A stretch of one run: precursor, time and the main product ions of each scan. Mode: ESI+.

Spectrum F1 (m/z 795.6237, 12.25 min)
     Mass    Height
  426.298      1000
  392.314       781
  427.301       288
  393.317       199
  428.306        64
  188.068        39
  394.319        35
  166.085        30
  391.282        30

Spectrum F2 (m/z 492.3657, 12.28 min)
     Mass    Height
  492.365      1000
  418.328       832
  419.333       232
  140.068       129
  379.281       109
  392.311        86
  154.083        77
  363.171        74
  419.228        67
  188.074        66
  213.042        55
  155.086        53
  185.013        48
  339.183        48
  490.370        39
  394.320        39
  114.094        38
  136.081        38
  365.313        36
  420.338        36
  426.289        36
  133.096        35
  490.474        35
  131.086        34
  175.153        34
  221.139        33
  403.115        33
  361.279        33
  337.021        32
  397.892        32
  209.074        31
   50.999        30
  159.097        30
  224.126        30
  325.183        30
  355.191        30

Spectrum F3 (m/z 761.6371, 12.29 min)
     Mass    Height
  392.314      1000
  166.086       336
  379.282       284
  393.316       256
  404.314       187
  120.080       121
  405.319        60
  380.285        55
  167.089        42
  394.319        25
  381.285        21

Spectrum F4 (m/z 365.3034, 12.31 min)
     Mass    Height
  365.302      1000
  132.102       123
  327.239        83
  159.117        77
  109.102        59
  111.954        54
  323.165        54
   97.066        53
  217.199        53
  229.039        53
  303.263        53
  269.228        51
  108.088        50
  175.150        50
  272.247        50
  159.012        47
  346.318        47
  138.984        45
  257.056        45
  321.290        44
  363.355        44
  121.066        44
  144.095        44
  269.254        44
  131.086        43
  240.110        43
  285.030        43
  139.111        42
  157.100        42
  168.987        42
  283.147        42
  289.264        41
  324.286        41
  133.027        40
  159.092        40
  104.066        39

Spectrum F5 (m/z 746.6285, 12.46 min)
     Mass    Height
  418.331      1000
  351.288       287
  419.334       241
  352.291        63
  420.337        39

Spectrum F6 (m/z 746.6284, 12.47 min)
     Mass    Height
  418.331      1000
  351.288       313
  419.334       243
  352.290        87
  420.336        43

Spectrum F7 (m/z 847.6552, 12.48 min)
     Mass    Height
  452.314      1000
  418.330       907
  453.317       300
  419.332       212
  454.321        38
  420.335        32

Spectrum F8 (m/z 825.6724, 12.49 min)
     Mass    Height
  166.087      1000
  120.081       293
  430.332       258
  132.102       255
  396.348       194
  167.090        90
  431.335        78
  397.350        52
  452.314        48
  265.252        45
  350.344        34
  418.331        27
  384.326        25
  103.054        20

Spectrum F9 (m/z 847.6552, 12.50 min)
     Mass    Height
  452.314      1000
  418.330       863
  453.317       253
  419.333       191
  166.087        44
  420.337        32
  454.319        32
  188.068        20

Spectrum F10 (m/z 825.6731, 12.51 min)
     Mass    Height
  166.086      1000
  120.081       324
  132.102       242
  430.333       240
  396.348       185
  167.089        99
  431.334        62
  397.353        54
  418.329        46
  384.327        43
  350.342        35
  121.084        31
  265.250        30
  440.311        28
  452.315        27
  133.105        21
  378.336        21

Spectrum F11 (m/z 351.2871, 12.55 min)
     Mass    Height
  349.272      1000
  351.288       301
  290.103       115
  261.229       109
  136.118       106
  194.124        95
  243.101        93
  148.121        92
  161.132        90
  242.185        90
  313.258        88
  174.985        86
  169.101        83
  226.803        83
  235.211        83
  293.284        83
  295.135        83
  151.078        82
  121.152        80
  149.103        80
  181.154        80
  291.299        80
  113.076        79
  191.112        79
  193.189        79
  121.099        77
  197.043        77
  227.240        77
  349.315        77
  197.093        76
  217.176        76
  297.181        76
   77.056        75
  125.077        75
  153.132        75
  284.765        75

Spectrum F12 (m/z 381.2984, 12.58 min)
     Mass    Height
  185.010      1000
  189.005       811
  381.297       745
  170.995       548
  174.990       436
  191.005       414
  152.995       406
  199.001       392
  199.027       371
  213.044       369
  172.991       363
  156.983       359
  181.053       336
  132.102       296
  338.341       292
  215.033       286
  167.038       268
  140.985       267
  203.021       265
  184.988       263
  157.014       253
  100.076       250
  131.002       242
  255.090       229
  153.019       219
   95.086       214
  175.043       199
  176.984       199
  253.073       197
  229.037       190
  336.164       190
  112.991       189
  165.024       187
  179.015       185
  201.125       185
  187.005       184

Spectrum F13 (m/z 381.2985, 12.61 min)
     Mass    Height
  185.010      1000
  189.005       975
  174.990       859
  105.070       650
  199.027       563
  187.008       463
  176.985       445
  167.038       426
  195.065       425
  203.022       397
  381.299       389
  170.995       374
  169.012       355
  338.342       340
  143.001       329
  131.003       309
  201.024       301
  153.019       295
  157.017       290
  200.999       255
  183.054       250
  339.180       248
  158.995       243
  153.051       226
  215.039       221
  175.994       217
  199.000       214
  171.027       209
  335.143       209
  191.000       205
  100.076       202
  123.116       202
  155.001       200
  338.188       195
  132.994       194
  171.994       190

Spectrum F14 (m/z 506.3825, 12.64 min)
     Mass    Height
  506.382      1000
  418.330       842
  419.332       257
  393.299       160
  154.082        78
  420.327        64
  159.095        51
  140.066        46
  323.001        45
  157.013        42
  305.254        40
  267.142        36
  170.993        35
  148.088        34
  349.270        34
  130.093        33
  141.066        32
  152.992        32
  220.909        32
  393.369        32
  477.531        32
  292.080        30
  188.928        30
  220.041        30
  257.143        30
  341.249        30
  418.423        30
  163.106        29
  226.053        29
  239.111        29
  333.037        29
  479.291        29
  255.323        29
  276.157        29
  283.124        29
  426.886        29

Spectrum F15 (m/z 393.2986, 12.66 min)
     Mass    Height
  393.299      1000
  132.102       253
  170.993       131
  349.193       103
  305.245        80
  135.119        75
  213.199        66
  118.090        64
  199.002        64
  201.041        61
  345.238        60
  174.989        57
  354.143        57
  229.159        57
  122.094        55
  140.993        54
  169.983        54
  176.078        54
  144.028        53
  151.146        52
  271.123        52
  154.086        52
  129.068        51
  157.103        51
  259.123        51
  260.122        51
  351.202        51
  346.198        50
  349.228        49
  374.000        49
   91.053        48
  120.089        48
  141.019        48
  142.999        48
  170.100        48
  265.251        47

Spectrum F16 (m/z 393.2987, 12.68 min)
     Mass    Height
  393.297      1000
  132.100       168
  141.000       114
  287.125        95
  135.085        94
  170.995        94
  156.984        92
  349.237        89
  305.247        88
  138.086        86
  231.086        84
   95.086        82
  158.997        81
  118.087        80
  189.008        79
  185.130        77
  351.194        75
  179.146        72
  337.175        69
   96.961        67
  114.088        67
  203.020        67
   98.961        66
  215.060        66
  355.195        66
  149.021        65
  174.090        65
  207.136        65
  165.162        64
  373.190        64
  110.096        63
  229.201        63
  235.098        63
   93.070        62
  105.070        61
  116.986        61

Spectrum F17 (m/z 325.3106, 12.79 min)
     Mass    Height
  135.115      1000
  177.163       730
  149.132       645
  261.256       645
  121.102       583
   95.083       506
  123.119       437
  107.085       433
  136.119       396
  125.096       388
  163.147       388
  139.110       355
  139.919       355
  279.266       355
  109.101       339
   47.947       298
  175.111       290
  108.097       278
  141.055       273
  309.211       265
  124.989       261
  151.071       261
  161.125       257
  284.289       257
  125.055       253
  197.191       253
   97.065       249
  133.106       245
  135.922       245
  147.042       245
  184.209       245
  265.256       245
  261.133       241
  138.037       237
  111.114       233
  124.110       233

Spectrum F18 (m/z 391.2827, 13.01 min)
     Mass    Height
  391.282      1000
  317.241       166
  163.912       144
  184.984       142
  257.073       140
  131.031       136
   91.056       127
  169.101       123
  236.035       123
  191.183       121
  191.057       119
  179.101       118
  298.801       118
  221.190       116
  188.022       114
  109.102       112
  123.081       112
  303.105       110
  151.115       108
  347.824       108
  389.131       108
  281.071       106
  149.023       104
  258.075       104
  263.157       104
  318.245       104
  174.986       103
  117.076       101
  255.091       101
  273.186       101
  353.246       101
  182.041        99
  346.879        99
  120.078        97
  121.106        97
  129.075        97

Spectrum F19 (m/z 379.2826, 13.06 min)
     Mass    Height
  379.281      1000
  199.026       199
  319.256       191
  155.072       146
  147.118       139
  178.967       137
  237.901       132
  202.027       130
  120.082       126
  208.021       126
  289.193       126
  299.822       125
  149.098       123
  216.175       119
   95.085       117
  361.314       116
  128.076       110
  377.233       108
  117.069       107
  196.984       107
  299.241       103
  345.237       103
  334.123       101
  213.135        99
  295.187        99
  142.995        97
  168.979        97
  175.114        97
  333.309        97
  173.097        96
  181.122        96
  199.094        96
  377.387        96
  135.973        94
  162.055        92
  133.062        90

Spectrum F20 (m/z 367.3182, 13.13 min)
     Mass    Height
  367.317      1000
  327.230       159
  365.311       152
  133.106       133
  358.353       131
  116.067       119
  187.026       117
  257.187       114
  209.114       110
  140.161       107
  113.027       105
  132.084       105
  263.238       102
  145.106       100
  180.868       100
  205.893       100
  267.210       100
  328.230       100
  365.130       100
  147.078        97
  163.112        97
   93.074        93
  326.339        93
  311.270        91
  363.136        91
  259.257        90
  179.138        88
  256.999        88
  292.142        88
  365.241        88
  170.951        86
  171.079        86
  109.105        84
  134.997        84
  350.280        84
  120.970        83

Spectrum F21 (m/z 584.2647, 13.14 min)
     Mass    Height
  299.140      1000
  286.132       176
  300.143       167
  297.124        42
  584.264        35
  227.118        33
  287.135        31
  271.108        21
  271.144        21

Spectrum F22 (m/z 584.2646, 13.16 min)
     Mass    Height
  299.140      1000
  300.143       164
  286.132       158
  297.124        38
  584.263        32
  287.135        31
  227.118        28
  271.145        23
  271.108        21
  269.105        21

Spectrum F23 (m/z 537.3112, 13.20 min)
     Mass    Height
  537.310      1000
  535.380        96
  493.332        78
  535.321        73
  534.416        68
  282.283        67
  516.326        58
  464.369        56
  502.498        56
  439.375        51
  351.277        50
  298.962        48
  126.055        47
  497.290        46
  221.163        44
  371.341        44
  220.127        43
  535.265        43
  517.379        42
  177.124        41
  235.165        41
  176.060        41
  289.197        41
  426.291        40
  195.120        40
  388.374        40
  456.271        40
  244.181        39
  520.979        38
  233.130        38
  376.360        37
  377.163        36
  159.148        36
  355.825        36
  360.172        36
  440.897        36

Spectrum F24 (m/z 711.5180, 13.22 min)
     Mass    Height
  711.518      1000
  321.240       481
  413.268       410
  322.242       182
  323.253       125
  414.268       111
  355.264        68
  431.276        44
  311.295        42
  319.243        40
  324.267        35
  337.250        34
  106.026        31
  339.248        31
  356.272        31
  415.281        31
  266.179        30
  488.221        29
  186.117        29
  287.152        29
  205.058        29
  709.438        28
  213.045        28
  355.386        26
  614.157        26
  337.105        26
  228.147        25
  235.167        25
  396.288        25
  132.101        24
  341.209        24
  249.183        24
  429.250        24
  491.360        24
  121.088        23
  147.119        23

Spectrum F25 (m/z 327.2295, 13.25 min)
     Mass    Height
  327.230      1000
  109.101       175
  256.263       163
  286.281       125
  102.090       117
  285.281       117
  107.082       113
   91.062       103
  215.889       102
  135.117        96
  210.885        95
  113.097        93
  171.120        91
  177.173        91
  168.094        90
  171.089        90
  181.170        90
  310.314        90
  148.086        89
  225.085        89
  196.115        88
  164.152        86
  269.189        86
  207.081        84
  284.179        84
  161.140        81
  124.088        80
  243.229        80
  120.084        78
  139.111        78
  149.127        78
  130.120        76
  229.254        76
  182.065        75
   99.080        74
  123.058        74

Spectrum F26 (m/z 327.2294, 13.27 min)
     Mass    Height
  327.230      1000
  256.262       240
  286.285       172
  285.277       154
  135.117       136
  201.129       132
  243.882       132
  296.240       121
  266.956       117
  210.881       114
  325.072       114
  187.113       112
  189.111       107
  218.899       107
  152.064       106
  153.068       104
   98.991       102
  103.053       102
  223.106       102
  138.093       101
  181.155       101
  186.221       101
  237.117       101
  202.864        99
  284.212        99
  133.089        97
  175.996        97
  240.302        97
  192.182        95
  122.992        94
  144.090        94
  225.133        94
  128.106        92
  267.206        92
   96.082        89
  113.995        89

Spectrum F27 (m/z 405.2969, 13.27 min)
     Mass    Height
  405.299      1000
  120.082       323
  155.009       290
  360.322       205
  331.261       152
  317.161       141
  173.005       139
  185.102       139
   98.984       135
  332.265       131
  218.088       129
  359.328       129
  119.089       125
  181.026       125
  185.010       125
  156.014       124
  180.975       124
  336.241       124
  215.104       122
  331.307       122
  121.066       120
   52.982       118
  277.103       118
  161.136       116
  167.003       116
  170.996       116
  292.175       116
  403.358       116
  361.275       114
  151.110       112
  233.215       112
  324.120       112
  396.304       112
  169.016       108
  183.003       108
  283.144       108

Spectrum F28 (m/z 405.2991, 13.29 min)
     Mass    Height
  405.298      1000
  331.261       440
  120.082       162
  317.250       158
   98.984       104
  403.360        91
  204.146        86
  226.220        85
  155.010        80
  213.045        76
  128.108        71
  321.744        71
  361.256        70
  241.069        69
  332.309        69
  156.078        68
  183.029        68
  207.113        67
   70.884        66
  111.043        64
  103.052        63
  176.126        63
  154.036        62
  261.194        62
  130.997        61
  311.172        61
  191.046        60
  236.041        59
  291.120        59
  199.026        58
  161.049        57
  148.122        56
  300.191        56
  345.234        56
  360.324        56
  105.066        55

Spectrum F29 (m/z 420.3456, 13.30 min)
     Mass    Height
  420.347      1000
  133.103       179
  167.045       150
  158.998       148
  199.022       130
  185.049       128
  177.095       127
  149.098       125
  203.024       120
  268.723       120
  107.087       112
  267.177       112
  375.224       112
  378.180       110
  149.022       109
  195.032       109
  359.212       107
  173.011       105
  177.010       105
  115.054       104
  191.172       104
  227.175       104
  418.435       104
  163.157       102
  109.101       100
  184.981       100
  198.105       100
  404.381       100
  199.003        97
  165.093        95
  109.971        94
  307.121        94
  374.217        94
  311.091        92
  130.999        90
  155.005        90

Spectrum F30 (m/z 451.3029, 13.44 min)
     Mass    Height
  451.302      1000
  413.266       395
  301.139       133
  252.201       123
  414.272       120
  189.007       114
  171.003       107
  149.096        97
  167.011        80
  313.269        80
  379.304        76
  391.809        76
  426.196        74
  203.017        73
  269.055        71
  449.453        71
  295.323        70
   86.940        69
  255.034        69
  261.258        69
  269.195        69
  370.315        69
  449.355        68
  155.082        67
  317.214        67
  110.069        65
  127.017        65
  321.199        65
  135.115        64
  154.091        60
  183.062        60
  216.155        60
  345.326        60
  255.062        58
  351.265        58
  158.014        57

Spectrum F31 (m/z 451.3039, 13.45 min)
     Mass    Height
  451.305      1000
  413.264       472
  301.140       256
  449.287       169
  273.159        98
  415.792        96
  449.364        93
  306.273        88
  173.013        85
  180.009        85
  238.079        78
  431.345        78
  155.012        75
  267.145        75
  151.012        74
  183.121        74
  435.247        74
  369.243        73
  134.062        72
  361.271        72
  386.144        72
  418.342        72
  114.094        70
  263.806        70
  169.098        69
  189.166        67
  199.144        67
  337.094        67
  173.935        65
  239.101        65
  125.100        64
  152.049        64
  380.292        64
  173.141        63
  197.129        63
  213.132        63

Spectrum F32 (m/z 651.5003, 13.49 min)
     Mass    Height
  649.502      1000
  353.231       578
  354.237       378
  355.267       314
  651.495       272
  596.906       257
  369.236       246
  315.231       222
  259.128       207
  351.230       207
  245.152       198
  333.221       198
  241.158       191
  312.298       185
  212.117       182
  333.273       180
  180.115       176
  215.145       176
  155.074       169
  316.215       169
  357.281       167
  631.564       165
  217.038       158
  134.828       156
  164.024       156
  228.949       156
  525.850       156
  121.100       152
  618.549       152
  185.073       149
  167.183       147
  175.111       145
  167.217       143
  649.219       143
  143.899       141
  163.106       141

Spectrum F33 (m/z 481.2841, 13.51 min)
     Mass    Height
  481.285      1000
  157.021       169
  345.236       140
  162.094       138
  414.039       112
  183.140       108
  371.172       107
  171.217       105
  291.240       105
  229.054       103
  326.353       103
  103.038       102
  268.297       102
  292.114       102
  277.225        99
  479.380        99
  147.114        95
  345.348        95
  219.205        94
  236.172        94
  297.150        94
  380.261        94
  453.291        94
  202.084        92
  313.212        92
  479.578        92
  435.065        90
  181.096        89
  201.242        87
  209.091        87
  217.132        87
  320.259        87
  348.187        87
  169.103        85
  252.968        85
  326.306        85

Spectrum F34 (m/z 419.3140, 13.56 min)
     Mass    Height
  419.314      1000
  331.260       441
  332.267       144
  174.982        90
  113.065        64
  141.087        64
  382.174        60
  178.160        58
  188.033        58
  400.171        58
  240.138        57
  165.019        54
   85.075        53
  125.093        53
  152.157        53
  227.178        53
  233.133        53
  140.991        52
  119.093        52
  373.232        52
  400.076        52
  166.090        51
   96.078        50
  293.233        50
  327.241        49
  332.160        49
  158.997        48
  173.125        48
  229.749        48
  321.142        47
  417.293        47
  185.011        47
  189.012        47
  397.749        47
  417.200        47
  156.106        46

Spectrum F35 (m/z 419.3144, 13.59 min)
     Mass    Height
  419.314      1000
  331.263       353
  332.262       120
  329.249       115
  109.101       110
  258.915       108
  417.208       108
  116.992       101
  227.094       101
  402.218       101
  311.235        99
  277.258        95
  315.196        95
  331.327        94
  111.044        92
  282.122        88
  378.124        87
  371.356        85
  142.121        84
  230.111        84
  247.125        84
  282.278        84
  130.999        83
  156.101        83
  239.101        83
  326.283        83
  137.135        81
  204.183        81
  202.061        80
  215.025        80
  133.112        78
  209.017        78
  101.057        77
  173.029        77
  180.107        77
  253.126        77

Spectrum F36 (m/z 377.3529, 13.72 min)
     Mass    Height
  377.354      1000
  139.086       133
  227.103        89
  157.016        61
  240.197        61
  311.175        61
  198.908        56
  107.084        52
  134.102        52
  375.325        52
  219.137        52
  234.169        52
  274.133        52
  304.906        52
  189.133        51
  123.086        50
  137.098        50
  219.187        49
  311.877        49
  113.067        49
  241.085        49
  361.173        49
  184.982        48
  236.056        47
  360.335        47
  152.113        46
  158.121        46
  200.994        46
  333.153        45
  182.092        44
  255.208        44
  375.204        44
  177.090        43
  237.215        43
  247.238        43
  189.007        42

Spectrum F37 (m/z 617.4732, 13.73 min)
     Mass    Height
  617.472      1000
  335.220       846
  337.237       661
  540.001       335
  338.237       289
  615.470       220
  336.223       204
  476.000       204
  386.125       176
  558.017       159
  441.385       144
  484.300       139
  602.549       139
  558.058       137
  615.421       135
  322.284       133
  418.972       133
  205.169       131
  173.141       128
  254.298       128
  420.353       128
  554.452       126
  594.441       124
  165.003       122
  528.282       122
  143.082       119
  220.138       115
  260.048       113
  504.247       111
  275.226       109
  352.014       109
  166.087       107
  177.158       107
  329.956       107
  598.329       107
  151.111       106

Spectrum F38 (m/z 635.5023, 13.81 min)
     Mass    Height
  355.264      1000
  356.269       392
  199.146       257
  633.424       227
  633.464       222
  353.245       220
  171.120       152
  354.253       144
  247.174       143
  337.248       143
  195.136       142
  169.098       136
  297.188       136
  273.186       135
  159.118       131
  227.180       125
  143.089       122
  633.501       117
  201.164       115
  157.106       113
  245.152       112
  259.997       112
  213.164       110
  237.218       106
  353.350       102
  317.222       100
  422.268       100
   96.088        94
  144.092        92
  132.146        91
  133.941        89
  139.109        89
  265.118        89
  295.244        87
  319.243        87
  328.120        87

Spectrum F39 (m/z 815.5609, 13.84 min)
     Mass    Height
  815.561      1000
  621.425       103
  505.335        89
  117.093        80
  186.122        74
  389.246        66
  175.128        65
  679.457        64
  797.411        63
  233.177        61
  737.509        60
  564.372        54
  215.145        52
  393.298        49
  137.105        47
  223.243        46
  187.121        45
   99.082        43
  796.581        42
  263.102        41
  157.098        41
  605.161        40
  680.461        40
  367.921        40
   84.875        38
  332.222        38
  562.377        38
  604.423        38
  299.138        38
  430.269        38
  641.947        38
  533.182        37
  564.457        37
  177.119        36
  535.180        36
  655.205        36

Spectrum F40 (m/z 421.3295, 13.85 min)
     Mass    Height
  421.329      1000
  149.023       384
  419.360       201
  333.277       166
  359.222       160
  151.151       130
  170.995       127
  187.151       125
  355.240       125
  378.233       125
  181.050       118
  201.008       115
  303.132       115
  321.144       113
  141.057       112
  401.301       112
  191.018       110
  159.110       103
  212.984       103
   84.011       101
  146.979       101
  165.090       101
  259.235        99
  267.089        99
  419.513        99
  148.931        98
  165.022        98
  233.173        98
  259.795        96
  329.145        96
  333.161        96
  258.033        94
  307.271        94
  142.086        93
  145.017        93
  174.993        93

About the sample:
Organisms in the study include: Homo sapiens, Rattus norvegicus
MS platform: maXis
Preparation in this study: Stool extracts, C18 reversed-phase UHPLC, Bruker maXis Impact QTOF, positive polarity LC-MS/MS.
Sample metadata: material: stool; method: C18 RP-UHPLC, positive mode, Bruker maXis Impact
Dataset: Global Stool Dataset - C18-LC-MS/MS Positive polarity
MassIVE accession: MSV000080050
